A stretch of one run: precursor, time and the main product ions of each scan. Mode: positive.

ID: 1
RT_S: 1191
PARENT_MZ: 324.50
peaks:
112.8949 305 | 133.0996 283 | 147.0800 496 | 183.1008 262 | 281.2462 261 | 300.3555 999 | 301.1409 397 | 304.2998 610 |
317.1146 720 | 321.2304 235

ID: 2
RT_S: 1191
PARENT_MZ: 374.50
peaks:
129.0530 286 | 149.0223 999 | 163.0740 274 | 227.1256 559 | 331.2602 300 | 353.2713 244 | 355.0699 410 | 358.3670 333 |
365.2831 232 | 371.3157 234

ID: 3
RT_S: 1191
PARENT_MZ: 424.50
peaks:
133.0880 369 | 271.1539 999 | 387.3229 332 | 389.3372 954 | 397.2966 740 | 399.2979 330 | 405.3318 372 | 407.3353 328 |
413.3374 369 | 414.3162 389

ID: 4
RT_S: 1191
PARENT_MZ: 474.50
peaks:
315.1824 697 | 341.0212 598 | 431.3503 560 | 441.3259 999 | 445.3341 741 | 447.3503 557 | 449.3676 534 | 458.3513 855 |
463.3466 901 | 465.3574 671

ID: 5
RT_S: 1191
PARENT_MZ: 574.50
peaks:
184.0732 327 | 550.3887 999 | 550.6257 196 | 551.3895 636 | 552.3939 148 | 559.4726 129 | 562.3275 305 | 567.3321 432 |
568.3291 162 | 572.3675 158

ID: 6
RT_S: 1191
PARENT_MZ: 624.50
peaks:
355.0712 608 | 545.3499 308 | 610.1832 999 | 611.1856 625 | 611.3581 781 | 612.1842 582 | 612.3679 327 | 615.4391 382 |
617.4443 478 | 619.4807 253

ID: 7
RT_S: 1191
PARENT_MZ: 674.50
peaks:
184.0733 999 | 655.3799 258 | 656.3884 116 | 656.4948 359 | 657.3748 106 | 657.5002 157 | 661.3923 143 | 663.4064 110 |
665.4327 106 | 666.4722 255

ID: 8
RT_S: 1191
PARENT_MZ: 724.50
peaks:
184.0744 674 | 701.5618 86 | 702.5632 74 | 703.5772 999 | 704.5801 425 | 705.5773 121 | 713.5027 241 | 714.5197 95 |
715.4957 88 | 722.5093 72

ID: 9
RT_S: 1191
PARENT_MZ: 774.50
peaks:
184.0761 429 | 753.4865 999 | 754.4942 366 | 755.4767 591 | 758.2208 706 | 759.2236 491 | 760.5812 461 | 766.5300 463 |
767.5338 597 | 771.5230 381

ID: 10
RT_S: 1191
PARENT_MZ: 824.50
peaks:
184.0712 619 | 802.5648 397 | 803.6125 408 | 805.4026 405 | 807.5359 499 | 810.5332 421 | 814.5447 731 | 815.6334 457 |
820.6075 999 | 821.6085 571

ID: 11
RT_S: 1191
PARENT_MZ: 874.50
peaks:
588.3295 655 | 850.6020 749 | 851.5882 636 | 852.5588 999 | 855.5965 828 | 864.6177 638 | 865.5965 774 | 867.5524 638 |
870.5063 581 | 872.5503 603

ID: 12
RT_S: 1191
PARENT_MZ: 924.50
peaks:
627.5250 999 | 690.3651 443 | 710.3490 309 | 906.2542 350 | 907.2598 407 | 907.5283 377 | 908.6430 335 | 909.5956 435 |
912.5831 318 | 922.6657 335

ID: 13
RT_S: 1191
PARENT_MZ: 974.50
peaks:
588.3300 492 | 696.3679 514 | 898.1788 456 | 918.1711 563 | 943.1741 465 | 951.5258 470 | 952.6423 727 | 958.1552 942 |
960.9612 521 | 964.4941 999

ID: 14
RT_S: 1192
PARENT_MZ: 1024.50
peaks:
960.1550 999 | 1001.5232 769 | 1002.0880 659 | 1002.5964 655 | 1006.4828 661 | 1013.5562 658 | 1019.4004 733 | 1021.0693 660 |
1021.5666 660 | 1022.7247 700

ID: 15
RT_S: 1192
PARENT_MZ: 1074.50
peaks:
588.3400 819 | 713.4880 598 | 1050.7952 659 | 1054.7207 630 | 1055.5992 701 | 1060.6675 598 | 1061.4702 662 | 1062.6611 634 |
1071.7693 666 | 1072.6877 999

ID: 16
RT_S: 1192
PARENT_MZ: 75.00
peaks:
53.0024 156 | 53.0403 45 | 58.0653 39 | 59.0490 999 | 60.0478 68 | 60.0803 59 | 61.0303 94 | 69.0428 103 |
70.0620 72 | 72.0774 38

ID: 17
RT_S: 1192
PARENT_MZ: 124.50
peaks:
58.0642 461 | 59.0481 441 | 59.0706 159 | 65.0378 300 | 72.0793 559 | 73.0640 291 | 91.0518 194 | 114.0894 228 |
118.0854 999 | 121.0247 397

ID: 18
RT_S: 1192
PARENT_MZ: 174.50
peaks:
73.0648 175 | 135.0452 171 | 135.1062 261 | 149.0245 586 | 158.1017 255 | 158.1550 999 | 159.1586 190 | 162.0988 185 |
163.1193 170 | 170.0987 204

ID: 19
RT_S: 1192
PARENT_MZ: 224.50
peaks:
93.0693 225 | 140.9990 142 | 147.0788 162 | 149.0234 999 | 159.0657 212 | 177.0545 147 | 177.1264 147 | 205.1582 792 |
217.1096 166 | 220.1845 299

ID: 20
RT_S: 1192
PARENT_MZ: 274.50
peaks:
57.0695 42 | 74.0966 53 | 121.0290 38 | 149.0234 999 | 150.0264 118 | 201.0490 22 | 205.0860 87 | 251.2061 17 |
256.3015 59 | 270.2816 28

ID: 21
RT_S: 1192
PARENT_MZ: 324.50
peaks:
112.8939 271 | 147.0781 625 | 183.0997 326 | 281.2454 605 | 300.3501 999 | 301.1386 525 | 304.2982 820 | 309.2119 267 |
317.1123 793 | 321.2374 259

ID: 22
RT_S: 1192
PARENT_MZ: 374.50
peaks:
149.0217 999 | 163.0764 213 | 167.0342 227 | 227.1286 625 | 331.2642 370 | 355.0735 194 | 358.3673 311 | 365.2083 213 |
370.2928 230 | 371.3164 235

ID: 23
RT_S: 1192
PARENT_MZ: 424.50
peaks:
271.1499 725 | 387.3225 486 | 389.3427 999 | 397.2960 920 | 401.3032 579 | 403.3443 700 | 411.3156 513 | 413.3436 708 |
414.3211 531 | 421.3318 498

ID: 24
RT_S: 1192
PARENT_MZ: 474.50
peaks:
315.1783 415 | 341.0143 543 | 429.0856 381 | 441.3164 746 | 445.1148 532 | 445.3274 715 | 447.3434 473 | 458.3426 644 |
463.3354 999 | 465.3489 543

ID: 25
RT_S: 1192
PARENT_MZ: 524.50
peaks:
184.0733 999 | 485.3459 467 | 487.2969 456 | 501.2990 795 | 502.3734 449 | 503.3175 696 | 505.3354 595 | 506.3499 423 |
519.3056 462 | 521.3245 945

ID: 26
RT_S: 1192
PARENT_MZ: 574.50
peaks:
104.1055 131 | 184.0715 358 | 550.3857 999 | 550.6220 132 | 551.3872 628 | 552.3867 167 | 562.3228 256 | 563.3293 145 |
567.3276 361 | 568.3269 149

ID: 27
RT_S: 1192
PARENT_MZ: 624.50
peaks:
184.0717 271 | 355.0667 588 | 610.1793 871 | 611.1850 448 | 611.3536 999 | 612.1829 310 | 612.3493 315 | 615.4315 339 |
617.4482 543 | 619.4787 370

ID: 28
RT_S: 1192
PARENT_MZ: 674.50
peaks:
184.0723 999 | 185.0754 94 | 655.3819 249 | 656.4915 386 | 657.4974 118 | 662.4121 113 | 663.4237 120 | 664.4352 94 |
666.4591 285 | 667.4594 102

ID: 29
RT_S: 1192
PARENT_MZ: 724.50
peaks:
184.0720 679 | 682.4567 75 | 701.5583 101 | 703.5704 999 | 704.5764 480 | 705.5782 124 | 713.4988 352 | 714.4956 186 |
715.5001 102 | 722.5069 86

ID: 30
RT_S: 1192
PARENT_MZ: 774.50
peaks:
184.0735 332 | 753.4714 999 | 754.4873 410 | 755.4957 347 | 758.2319 509 | 759.2250 273 | 760.2308 303 | 765.5051 361 |
766.5334 342 | 769.4852 329

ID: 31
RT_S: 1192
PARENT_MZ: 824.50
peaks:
184.0692 536 | 804.5925 341 | 806.5540 368 | 812.5348 403 | 814.5396 354 | 816.5738 552 | 817.6345 353 | 818.5576 337 |
820.5932 999 | 821.5854 345

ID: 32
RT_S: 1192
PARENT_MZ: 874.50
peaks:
588.3348 588 | 676.4052 663 | 851.5760 940 | 852.5267 999 | 853.6049 570 | 854.5839 926 | 855.5832 628 | 856.5785 587 |
866.5671 574 | 872.5464 813

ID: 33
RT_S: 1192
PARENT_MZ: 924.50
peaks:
429.0880 565 | 627.5382 999 | 741.5234 680 | 748.3541 552 | 750.3251 598 | 906.6622 563 | 911.4636 562 | 914.5798 755 |
918.5591 565 | 922.6887 856

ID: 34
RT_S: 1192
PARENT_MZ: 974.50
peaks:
620.4423 644 | 713.5099 670 | 916.1857 553 | 951.6436 999 | 952.4391 564 | 953.3416 516 | 958.1440 517 | 963.5195 515 |
965.6600 619 | 966.6750 647

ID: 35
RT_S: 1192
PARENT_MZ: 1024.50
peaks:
563.2124 625 | 588.3409 837 | 1000.6966 675 | 1003.1703 867 | 1011.6184 705 | 1013.6844 807 | 1014.6981 743 | 1015.5521 999 |
1018.6430 772 | 1022.3694 644

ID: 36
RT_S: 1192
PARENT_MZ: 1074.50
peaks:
563.2123 999 | 588.3267 990 | 1053.5641 618 | 1057.3013 619 | 1057.4390 619 | 1061.6383 588 | 1065.3617 621 | 1068.8154 860 |
1069.7406 701 | 1071.7137 623

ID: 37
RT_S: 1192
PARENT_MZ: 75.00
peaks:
52.0308 52 | 53.0016 173 | 53.0381 44 | 59.0483 999 | 60.0499 100 | 61.0266 122 | 65.0373 43 | 69.0430 177 |
70.0625 77 | 72.0794 118

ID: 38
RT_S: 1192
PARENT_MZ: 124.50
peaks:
58.0642 594 | 59.0482 434 | 65.0369 331 | 72.0798 244 | 73.0634 261 | 91.0532 271 | 114.0892 315 | 118.0844 999 |
121.0286 389 | 122.0968 339

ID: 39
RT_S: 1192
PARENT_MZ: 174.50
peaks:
93.0673 197 | 102.0881 206 | 133.0661 190 | 149.0236 681 | 152.1408 179 | 153.0934 186 | 158.1031 249 | 158.1558 999 |
163.0407 180 | 172.1084 204

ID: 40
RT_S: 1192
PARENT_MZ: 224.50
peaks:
73.0634 129 | 149.0236 999 | 159.0665 241 | 177.0575 138 | 205.1593 756 | 206.1643 128 | 207.1716 136 | 217.1094 140 |
219.1746 127 | 220.1805 285

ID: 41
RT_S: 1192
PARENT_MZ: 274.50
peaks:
57.0698 42 | 74.0955 47 | 121.0271 42 | 149.0230 999 | 150.0260 199 | 151.0280 18 | 201.0466 20 | 205.0871 68 |
256.2996 49 | 270.2751 22

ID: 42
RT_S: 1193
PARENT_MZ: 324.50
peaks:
112.8947 427 | 147.0781 617 | 183.1020 384 | 281.2449 512 | 285.2384 491 | 299.2575 512 | 300.3525 999 | 301.1368 656 |
304.3009 945 | 317.1147 870

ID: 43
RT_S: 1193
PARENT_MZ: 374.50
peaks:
149.0244 999 | 167.0364 260 | 227.1294 662 | 319.2679 333 | 331.2679 302 | 349.2764 254 | 355.0688 412 | 358.3706 426 |
368.3223 278 | 371.3087 268

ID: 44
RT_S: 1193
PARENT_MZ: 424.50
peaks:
271.1555 999 | 371.2979 314 | 387.3222 503 | 389.3423 790 | 397.2963 902 | 406.2715 492 | 407.3380 406 | 409.2888 330 |
411.3289 380 | 414.3199 476

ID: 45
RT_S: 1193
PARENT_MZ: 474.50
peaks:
341.0154 517 | 429.0844 380 | 429.3317 407 | 441.3202 743 | 445.1159 544 | 445.3272 524 | 447.3445 442 | 458.3440 674 |
463.3394 999 | 465.3469 640

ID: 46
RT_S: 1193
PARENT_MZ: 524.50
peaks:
184.0715 999 | 281.0483 480 | 485.3440 401 | 487.2925 432 | 501.2962 662 | 502.3681 470 | 503.3132 426 | 505.3286 559 |
519.3051 446 | 521.3187 885

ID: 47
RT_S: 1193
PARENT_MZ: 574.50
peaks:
184.0731 302 | 532.3738 127 | 550.3881 999 | 550.6281 129 | 551.3906 633 | 552.3917 154 | 559.4719 117 | 562.3270 253 |
567.3318 293 | 568.3344 127

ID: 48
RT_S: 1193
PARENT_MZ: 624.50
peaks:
355.0717 618 | 610.1840 999 | 611.1819 554 | 611.3581 780 | 612.1884 567 | 613.1904 280 | 615.4366 419 | 617.4429 514 |
619.4665 527 | 620.4829 253

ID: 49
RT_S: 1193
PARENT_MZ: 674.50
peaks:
184.0739 999 | 655.3766 226 | 656.4927 341 | 657.5019 114 | 658.5097 82 | 661.4141 141 | 662.4083 89 | 663.4350 85 |
664.4531 119 | 666.4678 228

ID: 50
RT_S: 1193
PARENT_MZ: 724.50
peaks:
184.0724 719 | 654.4310 82 | 701.5507 109 | 703.5731 999 | 704.5768 517 | 705.5790 145 | 706.5378 73 | 713.4993 321 |
714.4947 178 | 715.4903 73

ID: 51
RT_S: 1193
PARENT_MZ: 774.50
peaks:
184.0728 257 | 713.4929 293 | 753.4630 999 | 754.4822 333 | 756.4814 268 | 758.2112 607 | 759.2151 606 | 766.5317 459 |
767.5452 298 | 770.4895 239

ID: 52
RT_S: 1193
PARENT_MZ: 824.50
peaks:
184.0734 960 | 804.6010 808 | 810.5516 587 | 814.5502 814 | 815.5706 889 | 817.6354 664 | 818.4936 618 | 820.5812 999 |
821.6055 984 | 822.5499 606

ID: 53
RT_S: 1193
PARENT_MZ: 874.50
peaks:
588.3447 531 | 604.5312 539 | 627.5425 864 | 850.5892 794 | 851.5904 618 | 852.6044 561 | 853.5777 579 | 868.6025 605 |
870.5872 508 | 872.5750 999

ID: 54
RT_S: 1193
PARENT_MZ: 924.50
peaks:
627.5463 999 | 713.5016 468 | 782.2520 524 | 906.2751 693 | 906.5644 791 | 909.5347 486 | 911.5056 817 | 921.4741 533 |
922.0087 614 | 922.6578 533

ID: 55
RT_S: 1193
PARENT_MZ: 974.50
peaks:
588.3470 999 | 589.3401 509 | 713.4996 414 | 846.2471 519 | 914.1641 611 | 916.1715 399 | 951.4187 428 | 952.6827 428 |
958.1584 477 | 972.6381 727

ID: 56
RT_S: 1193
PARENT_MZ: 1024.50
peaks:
962.1460 706 | 1004.0436 655 | 1004.6389 655 | 1004.8538 524 | 1006.2375 524 | 1006.6642 726 | 1010.0876 788 | 1015.5679 527 |
1016.8329 593 | 1022.7047 999

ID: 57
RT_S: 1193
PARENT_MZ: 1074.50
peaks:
588.3420 968 | 713.5132 649 | 1053.9469 556 | 1054.7305 999 | 1056.9364 705 | 1057.6788 583 | 1059.8157 584 | 1063.5284 796 |
1064.6116 468 | 1068.9116 534

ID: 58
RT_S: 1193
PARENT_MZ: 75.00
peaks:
53.0022 111 | 53.0387 71 | 58.0638 44 | 59.0501 999 | 60.0484 61 | 60.0818 84 | 61.0294 77 | 69.0446 165 |
70.0655 54 | 73.0647 43

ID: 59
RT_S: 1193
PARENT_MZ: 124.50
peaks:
58.0642 681 | 59.0478 579 | 65.0377 547 | 72.0793 193 | 73.0641 261 | 91.0541 296 | 93.0610 189 | 108.0786 203 |
118.0844 999 | 121.0276 360

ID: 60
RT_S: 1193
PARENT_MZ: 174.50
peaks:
73.0654 165 | 102.0924 186 | 121.0300 164 | 133.0676 146 | 135.0472 282 | 135.1055 250 | 149.0244 759 | 158.1025 159 |
158.1561 999 | 161.0958 209

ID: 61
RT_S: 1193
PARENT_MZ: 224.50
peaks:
149.0244 999 | 158.0270 135 | 159.0653 314 | 177.0576 228 | 205.1595 706 | 206.1648 172 | 207.1648 189 | 217.1065 213 |
220.1822 462 | 222.1119 167

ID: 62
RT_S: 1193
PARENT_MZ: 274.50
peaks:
57.0703 37 | 71.0850 14 | 74.0969 51 | 121.0271 31 | 149.0233 999 | 150.0270 155 | 201.0462 14 | 205.0859 65 |
256.2998 47 | 270.2770 22

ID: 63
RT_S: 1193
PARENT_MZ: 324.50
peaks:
112.8951 432 | 147.0795 706 | 263.2318 380 | 281.2485 536 | 285.2433 844 | 300.3555 761 | 301.1414 606 | 304.3029 775 |
310.3120 405 | 317.1173 999

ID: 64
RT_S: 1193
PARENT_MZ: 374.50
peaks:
149.0244 999 | 163.0767 364 | 227.1288 699 | 331.2632 302 | 343.2566 297 | 353.2750 248 | 355.0739 264 | 355.2616 298 |
358.3697 339 | 370.3043 259

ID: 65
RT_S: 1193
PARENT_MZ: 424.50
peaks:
271.1565 771 | 387.3305 333 | 389.3369 999 | 397.2967 790 | 403.3223 361 | 406.2674 273 | 407.3511 347 | 413.3391 294 |
414.3284 543 | 419.3102 319

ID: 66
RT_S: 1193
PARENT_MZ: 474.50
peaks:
223.1690 427 | 341.0175 599 | 429.3345 426 | 441.3246 837 | 445.1218 663 | 445.3336 670 | 447.3446 721 | 458.3469 808 |
463.3418 999 | 465.3542 894

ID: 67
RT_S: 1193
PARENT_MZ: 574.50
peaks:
104.1052 127 | 184.0720 340 | 550.3829 999 | 550.6274 156 | 551.3863 708 | 552.3867 209 | 562.3212 218 | 563.3201 125 |
567.3311 251 | 572.3608 125

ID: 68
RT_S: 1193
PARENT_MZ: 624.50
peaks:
355.0709 753 | 610.1835 999 | 611.1878 702 | 611.3568 752 | 612.1843 470 | 612.3588 323 | 613.3518 455 | 615.4456 365 |
617.4482 550 | 619.4768 349

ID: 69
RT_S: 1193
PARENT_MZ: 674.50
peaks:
184.0733 999 | 429.0882 88 | 655.3795 202 | 656.5002 312 | 657.3735 86 | 657.5016 125 | 659.4038 85 | 661.4054 116 |
666.4703 256 | 667.4749 102

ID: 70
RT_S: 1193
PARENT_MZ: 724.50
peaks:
184.0730 761 | 654.4310 126 | 682.4478 68 | 701.5537 98 | 703.5724 999 | 704.5740 487 | 705.5773 143 | 709.4441 77 |
713.4937 351 | 714.4953 75

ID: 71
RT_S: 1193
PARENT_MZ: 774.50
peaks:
753.4573 999 | 754.4858 482 | 755.4703 394 | 756.5289 379 | 757.4607 369 | 758.2108 372 | 759.2252 396 | 760.2192 412 |
760.5364 387 | 766.5258 421

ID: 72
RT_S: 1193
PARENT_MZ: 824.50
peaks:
184.0732 584 | 804.5509 469 | 809.4723 575 | 810.5284 433 | 814.5641 677 | 816.5790 550 | 817.6007 474 | 818.6149 692 |
820.5939 999 | 821.5854 512

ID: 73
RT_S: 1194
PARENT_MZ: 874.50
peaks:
588.3262 524 | 678.3950 597 | 850.5854 611 | 852.5699 649 | 853.5900 999 | 855.5691 685 | 856.5842 724 | 857.5260 686 |
862.5082 595 | 868.5426 520

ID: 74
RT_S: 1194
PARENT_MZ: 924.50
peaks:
627.5406 999 | 692.3826 745 | 694.3860 503 | 842.2479 468 | 904.5801 433 | 906.6969 678 | 908.6425 521 | 921.5501 522 |
922.0150 491 | 922.6725 438

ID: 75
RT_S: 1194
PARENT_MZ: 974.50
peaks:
562.3316 744 | 692.3755 931 | 694.3765 999 | 741.5027 856 | 916.1680 831 | 956.6451 847 | 958.5521 809 | 960.2006 729 |
960.4999 967 | 962.5195 767

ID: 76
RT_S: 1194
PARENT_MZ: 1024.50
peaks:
588.3427 999 | 741.5558 436 | 992.0795 456 | 1001.5941 628 | 1002.6016 580 | 1008.1077 435 | 1008.5459 411 | 1012.8156 386 |
1015.4208 438 | 1022.5764 731

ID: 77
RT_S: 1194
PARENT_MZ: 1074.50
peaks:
547.2319 579 | 588.3328 999 | 713.5005 772 | 963.4767 635 | 978.1421 513 | 1053.4714 930 | 1061.0205 599 | 1061.6622 704 |
1066.6769 839 | 1067.6847 535

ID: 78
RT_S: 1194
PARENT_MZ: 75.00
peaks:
53.0029 87 | 53.0388 124 | 55.0539 47 | 59.0498 999 | 60.0509 54 | 60.0823 76 | 61.0287 84 | 69.0458 158 |
70.0649 53 | 72.0799 58

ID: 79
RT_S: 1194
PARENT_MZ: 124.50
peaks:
58.0660 504 | 59.0501 446 | 59.0730 186 | 65.0391 511 | 72.0810 277 | 73.0656 263 | 91.0534 218 | 107.0772 153 |
118.0861 999 | 121.0300 399

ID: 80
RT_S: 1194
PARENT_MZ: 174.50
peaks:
73.0656 147 | 102.0942 134 | 105.0713 133 | 112.8957 188 | 135.0459 226 | 135.0946 126 | 149.0248 741 | 158.0969 152 |
158.1565 999 | 163.0430 192

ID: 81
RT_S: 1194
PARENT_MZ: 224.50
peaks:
129.0684 158 | 133.0963 150 | 145.1009 165 | 149.0212 999 | 159.0659 288 | 177.0534 199 | 177.1279 154 | 205.1570 802 |
217.1054 148 | 220.1793 376

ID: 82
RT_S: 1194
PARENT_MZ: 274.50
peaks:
57.0690 39 | 74.0952 44 | 121.0284 37 | 149.0233 999 | 150.0266 109 | 201.0503 15 | 205.0853 68 | 251.2006 13 |
256.2998 42 | 257.3035 14

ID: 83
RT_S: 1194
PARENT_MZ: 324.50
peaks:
147.0809 313 | 211.2055 383 | 281.2506 392 | 285.2424 999 | 300.3516 450 | 301.1389 292 | 303.2560 258 | 304.3013 535 |
317.1179 622 | 321.2451 229

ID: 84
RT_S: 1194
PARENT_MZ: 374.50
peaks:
149.0228 999 | 227.1271 533 | 331.2647 246 | 347.2589 291 | 349.2824 261 | 355.0906 316 | 355.2815 336 | 358.3652 307 |
370.2957 362 | 371.3073 359

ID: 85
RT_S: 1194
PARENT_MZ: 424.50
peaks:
185.1195 415 | 271.1534 999 | 371.2933 494 | 387.3180 522 | 389.3429 962 | 397.2926 893 | 403.2383 392 | 406.2714 362 |
413.3360 637 | 414.3351 429

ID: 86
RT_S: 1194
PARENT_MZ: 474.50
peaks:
315.1801 581 | 341.0172 453 | 429.3317 625 | 431.3483 444 | 441.3197 839 | 445.3296 816 | 447.3442 627 | 458.3499 616 |
463.3409 999 | 465.3502 614

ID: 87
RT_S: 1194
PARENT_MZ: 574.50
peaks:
104.1085 126 | 184.0736 334 | 532.3723 110 | 550.3878 999 | 550.6282 111 | 551.3894 678 | 552.3947 175 | 562.3267 206 |
563.3342 113 | 567.3282 217

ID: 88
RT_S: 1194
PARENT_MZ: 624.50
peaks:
355.0698 681 | 603.3881 296 | 610.1828 999 | 611.1854 660 | 611.3519 627 | 612.1818 434 | 613.1910 318 | 615.4402 491 |
617.4348 530 | 619.4697 507

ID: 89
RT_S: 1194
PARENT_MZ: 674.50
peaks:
184.0737 999 | 651.4432 77 | 653.3755 104 | 655.3813 152 | 656.4840 337 | 657.4780 163 | 661.4137 127 | 665.4296 108 |
666.4705 216 | 667.4750 119

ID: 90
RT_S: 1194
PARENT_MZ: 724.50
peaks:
184.0733 729 | 654.4269 96 | 701.5587 108 | 703.5768 999 | 704.5785 497 | 705.5777 156 | 709.4500 105 | 713.5008 460 |
714.5043 178 | 715.5007 93

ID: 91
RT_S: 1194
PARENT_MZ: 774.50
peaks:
184.0736 345 | 753.4737 999 | 754.4853 516 | 755.5132 268 | 756.4680 298 | 758.2157 377 | 758.5671 300 | 759.2136 345 |
760.2209 370 | 766.5368 334

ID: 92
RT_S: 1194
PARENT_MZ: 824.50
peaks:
184.0735 816 | 802.6026 579 | 805.5588 755 | 810.5475 904 | 811.5001 891 | 812.5331 847 | 815.6170 572 | 816.5754 716 |
817.6558 837 | 820.5987 999

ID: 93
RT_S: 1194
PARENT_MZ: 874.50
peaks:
851.5836 425 | 853.5876 999 | 855.5905 484 | 856.5471 588 | 859.5449 439 | 863.5411 398 | 864.7252 413 | 869.5226 589 |
870.5410 505 | 872.5457 430

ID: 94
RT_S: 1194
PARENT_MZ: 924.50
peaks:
588.3541 560 | 627.5446 999 | 628.5303 517 | 687.4352 543 | 907.2300 552 | 908.2371 862 | 908.6551 554 | 912.6440 527 |
915.5461 526 | 919.9804 672

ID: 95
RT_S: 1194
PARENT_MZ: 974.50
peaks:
560.4955 646 | 588.3287 613 | 710.3301 620 | 741.5355 634 | 902.1948 604 | 953.5975 686 | 956.1970 973 | 957.5404 999 |
958.1520 750 | 968.6700 688

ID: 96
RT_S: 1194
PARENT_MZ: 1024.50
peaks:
561.2955 560 | 708.3785 603 | 713.5106 524 | 1010.7513 721 | 1011.5491 999 | 1012.0438 690 | 1013.5097 974 | 1013.6234 562 |
1015.6091 563 | 1018.5331 919

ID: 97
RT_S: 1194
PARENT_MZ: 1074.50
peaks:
588.3409 999 | 713.5005 394 | 999.1190 322 | 1054.7384 710 | 1055.6163 331 | 1057.4792 685 | 1063.6172 416 | 1065.4685 440 |
1067.8540 333 | 1068.7692 546

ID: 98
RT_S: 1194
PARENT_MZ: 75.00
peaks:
53.0021 190 | 53.0391 73 | 55.0529 52 | 58.8716 32 | 59.0489 999 | 60.0436 85 | 61.0273 78 | 69.0444 166 |
70.0640 59 | 72.0781 47

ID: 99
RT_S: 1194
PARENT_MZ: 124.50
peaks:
58.0654 498 | 59.0491 591 | 59.0730 192 | 65.0384 456 | 72.0808 207 | 73.0653 330 | 93.0360 229 | 108.0811 220 |
118.0871 999 | 121.0310 315

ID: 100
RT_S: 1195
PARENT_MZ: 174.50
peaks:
133.0648 114 | 135.0451 139 | 135.1058 206 | 149.0230 658 | 150.1276 110 | 158.0962 124 | 158.1530 999 | 159.1584 140 |
163.1213 176 | 170.0984 123

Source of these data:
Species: Homo sapiens
Instrument: TripleTOF 5600+
Clinical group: NASH with hepatocellular carcinoma
Material: serum
Method: SWATH positive mode
Title: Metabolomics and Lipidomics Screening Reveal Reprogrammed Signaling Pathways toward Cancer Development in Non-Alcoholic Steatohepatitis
